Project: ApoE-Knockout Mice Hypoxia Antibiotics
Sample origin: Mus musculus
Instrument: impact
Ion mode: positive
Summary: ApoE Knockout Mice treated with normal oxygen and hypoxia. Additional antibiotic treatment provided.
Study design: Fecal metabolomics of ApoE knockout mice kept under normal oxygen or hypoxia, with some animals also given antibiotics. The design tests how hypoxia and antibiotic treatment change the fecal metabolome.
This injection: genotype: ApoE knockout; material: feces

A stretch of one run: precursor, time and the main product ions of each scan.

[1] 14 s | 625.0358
| m/z | norm. int. |
| :--- | :--- |
| 125.991 | 2 |
| 269.937 | 2 |
| 274.933 | 2 |
| 287.948 | 2 |
| 289.944 | 4 |
| 290.927 | 1 |
| 291.940 | 2 |
| 329.956 | 1 |
| 331.954 | 4 |
| 351.961 | 2 |
| 391.975 | 1 |
| 393.971 | 6 |
| 413.977 | 4 |
| 415.973 | 4 |
| 416.967 | 1 |
| 455.990 | 4 |
| 456.987 | 2 |
| 457.984 | 1 |
| 475.993 | 5 |
| 476.995 | 2 |
| 477.989 | 8 |
| 478.991 | 2 |
| 540.006 | 19 |
| 541.007 | 4 |
| 558.015 | 6 |
| 559.018 | 2 |
| 622.029 | 100 |
| 623.031 | 33 |

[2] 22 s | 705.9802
| m/z | norm. int. |
| :--- | :--- |
| 86.101 | 11 |
| 164.933 | 10 |
| 373.978 | 10 |
| 413.925 | 10 |
| 441.992 | 11 |
| 451.534 | 12 |
| 455.945 | 10 |
| 486.797 | 12 |
| 495.531 | 10 |
| 499.524 | 11 |
| 532.680 | 11 |
| 540.007 | 13 |
| 541.015 | 10 |
| 561.999 | 14 |
| 576.166 | 9 |
| 582.011 | 22 |
| 602.023 | 69 |
| 603.018 | 10 |
| 622.009 | 10 |
| 622.045 | 13 |
| 639.977 | 11 |
| 661.298 | 9 |
| 687.999 | 12 |
| 688.085 | 9 |
| 689.986 | 20 |
| 692.005 | 10 |
| 703.909 | 10 |
| 705.978 | 100 |

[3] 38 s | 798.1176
| m/z | norm. int. |
| :--- | :--- |
| 120.077 | 4 |
| 160.077 | 100 |
| 161.082 | 20 |
| 162.081 | 5 |
| 177.104 | 9 |
| 187.030 | 4 |
| 284.084 | 4 |
| 284.121 | 4 |
| 327.938 | 4 |
| 338.776 | 4 |
| 391.930 | 4 |
| 394.022 | 5 |
| 398.906 | 4 |
| 417.506 | 5 |
| 436.055 | 4 |
| 470.538 | 4 |
| 514.215 | 4 |
| 542.161 | 3 |
| 554.590 | 4 |
| 555.030 | 4 |
| 611.061 | 4 |
| 620.127 | 6 |
| 622.030 | 12 |
| 623.026 | 4 |
| 623.055 | 6 |
| 695.927 | 5 |
| 709.202 | 4 |

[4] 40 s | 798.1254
| m/z | norm. int. |
| :--- | :--- |
| 102.086 | 6 |
| 115.055 | 7 |
| 138.050 | 6 |
| 160.075 | 100 |
| 161.079 | 16 |
| 177.104 | 15 |
| 186.075 | 6 |
| 242.103 | 5 |
| 282.151 | 6 |
| 321.072 | 6 |
| 331.155 | 6 |
| 334.021 | 6 |
| 340.964 | 5 |
| 430.484 | 6 |
| 440.862 | 6 |
| 457.464 | 5 |
| 539.974 | 4 |
| 568.021 | 6 |
| 576.860 | 5 |
| 579.536 | 6 |
| 588.356 | 7 |
| 620.707 | 6 |
| 622.033 | 20 |
| 623.048 | 5 |
| 641.271 | 5 |
| 678.004 | 6 |
| 705.968 | 6 |

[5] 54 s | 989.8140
| m/z | norm. int. |
| :--- | :--- |
| 99.061 | 8 |
| 126.057 | 9 |
| 138.054 | 41 |
| 168.067 | 12 |
| 168.140 | 7 |
| 170.053 | 7 |
| 179.819 | 7 |
| 186.077 | 22 |
| 187.078 | 13 |
| 189.066 | 8 |
| 204.087 | 100 |
| 206.100 | 12 |
| 231.079 | 7 |
| 235.077 | 7 |
| 293.096 | 7 |
| 317.138 | 7 |
| 375.119 | 7 |
| 380.120 | 7 |
| 480.174 | 27 |
| 481.170 | 16 |
| 493.516 | 8 |
| 540.874 | 7 |
| 542.174 | 9 |
| 622.038 | 8 |
| 753.414 | 7 |
| 756.336 | 7 |
| 818.218 | 10 |
| 981.317 | 7 |

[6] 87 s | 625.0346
| m/z | norm. int. |
| :--- | :--- |
| 125.992 | 1 |
| 204.974 | 1 |
| 269.936 | 1 |
| 289.943 | 2 |
| 311.950 | 1 |
| 331.953 | 4 |
| 333.951 | 1 |
| 351.960 | 2 |
| 352.945 | 1 |
| 353.959 | 1 |
| 373.963 | 2 |
| 391.973 | 1 |
| 393.969 | 5 |
| 395.963 | 2 |
| 413.977 | 4 |
| 415.972 | 3 |
| 455.985 | 5 |
| 456.990 | 1 |
| 457.982 | 2 |
| 475.994 | 4 |
| 477.989 | 7 |
| 478.991 | 1 |
| 540.005 | 15 |
| 541.008 | 5 |
| 558.016 | 6 |
| 559.016 | 1 |
| 622.028 | 100 |
| 623.032 | 32 |

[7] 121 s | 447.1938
| m/z | norm. int. |
| :--- | :--- |
| 110.072 | 5 |
| 129.102 | 7 |
| 133.054 | 5 |
| 145.084 | 5 |
| 150.093 | 9 |
| 156.078 | 10 |
| 164.073 | 5 |
| 170.105 | 4 |
| 178.123 | 100 |
| 179.127 | 21 |
| 183.118 | 4 |
| 185.130 | 5 |
| 202.122 | 10 |
| 218.157 | 7 |
| 227.089 | 4 |
| 229.162 | 4 |
| 230.049 | 24 |
| 236.035 | 6 |
| 244.126 | 4 |
| 254.049 | 40 |
| 255.048 | 8 |
| 256.044 | 6 |
| 310.107 | 7 |
| 330.152 | 4 |
| 353.251 | 5 |
| 391.134 | 12 |
| 392.135 | 5 |
| 447.197 | 7 |

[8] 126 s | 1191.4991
| m/z | norm. int. |
| :--- | :--- |
| 337.252 | 9 |
| 338.255 | 3 |
| 462.267 | 100 |
| 463.270 | 31 |
| 464.268 | 7 |
| 465.269 | 2 |
| 478.263 | 3 |
| 480.277 | 64 |
| 481.279 | 19 |
| 482.277 | 5 |
| 496.273 | 2 |
| 498.287 | 57 |
| 499.290 | 16 |
| 500.291 | 5 |
| 514.282 | 2 |
| 516.298 | 13 |
| 517.301 | 3 |
| 995.563 | 3 |
| 1013.576 | 10 |
| 1014.578 | 6 |
| 1015.578 | 4 |
| 1031.588 | 13 |
| 1032.589 | 7 |
| 1033.591 | 3 |
| 1093.530 | 3 |
| 1111.544 | 8 |
| 1112.548 | 6 |
| 1113.542 | 2 |

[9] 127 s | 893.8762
| m/z | norm. int. |
| :--- | :--- |
| 126.023 | 3 |
| 208.063 | 2 |
| 209.135 | 1 |
| 227.142 | 3 |
| 319.239 | 5 |
| 320.246 | 1 |
| 337.252 | 23 |
| 338.255 | 5 |
| 352.157 | 1 |
| 354.171 | 2 |
| 420.221 | 1 |
| 460.251 | 1 |
| 462.266 | 100 |
| 463.270 | 30 |
| 464.266 | 10 |
| 465.266 | 2 |
| 478.258 | 2 |
| 479.264 | 1 |
| 480.205 | 1 |
| 480.276 | 40 |
| 481.278 | 13 |
| 482.278 | 3 |
| 498.286 | 22 |
| 499.292 | 9 |
| 500.286 | 3 |
| 516.299 | 4 |
| 517.301 | 1 |
| 596.252 | 1 |

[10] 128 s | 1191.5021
| m/z | norm. int. |
| :--- | :--- |
| 227.149 | 2 |
| 319.239 | 3 |
| 337.253 | 7 |
| 338.255 | 4 |
| 462.267 | 100 |
| 463.270 | 30 |
| 464.269 | 8 |
| 480.277 | 81 |
| 481.279 | 23 |
| 482.277 | 5 |
| 498.286 | 65 |
| 499.292 | 18 |
| 500.290 | 5 |
| 516.297 | 18 |
| 517.301 | 5 |
| 518.299 | 2 |
| 995.556 | 3 |
| 1013.578 | 11 |
| 1014.577 | 7 |
| 1015.576 | 5 |
| 1031.584 | 10 |
| 1032.588 | 9 |
| 1033.586 | 5 |
| 1093.524 | 3 |
| 1094.539 | 2 |
| 1111.542 | 7 |
| 1112.540 | 4 |
| 1113.546 | 3 |

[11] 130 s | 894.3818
| m/z | norm. int. |
| :--- | :--- |
| 126.022 | 13 |
| 136.075 | 16 |
| 199.146 | 13 |
| 210.118 | 9 |
| 215.132 | 8 |
| 220.014 | 8 |
| 227.145 | 11 |
| 237.127 | 9 |
| 303.176 | 17 |
| 319.174 | 10 |
| 319.248 | 16 |
| 337.251 | 31 |
| 338.253 | 13 |
| 352.155 | 9 |
| 353.187 | 9 |
| 368.190 | 15 |
| 462.267 | 100 |
| 463.270 | 55 |
| 464.270 | 14 |
| 480.276 | 70 |
| 481.283 | 37 |
| 498.289 | 26 |
| 499.275 | 12 |
| 622.030 | 11 |
| 640.348 | 9 |
| 667.294 | 9 |
| 735.744 | 10 |
| 805.354 | 12 |

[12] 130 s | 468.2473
| m/z | norm. int. |
| :--- | :--- |
| 126.092 | 9 |
| 131.084 | 8 |
| 134.097 | 6 |
| 149.096 | 5 |
| 149.132 | 5 |
| 152.072 | 6 |
| 166.086 | 26 |
| 180.102 | 8 |
| 193.096 | 6 |
| 194.082 | 5 |
| 233.155 | 5 |
| 253.077 | 5 |
| 270.138 | 5 |
| 271.147 | 12 |
| 271.205 | 9 |
| 282.148 | 5 |
| 283.146 | 6 |
| 285.159 | 34 |
| 286.167 | 5 |
| 287.137 | 5 |
| 303.167 | 5 |
| 343.167 | 18 |
| 344.172 | 66 |
| 345.178 | 100 |
| 346.183 | 21 |
| 371.164 | 5 |
| 448.336 | 5 |
| 468.248 | 9 |
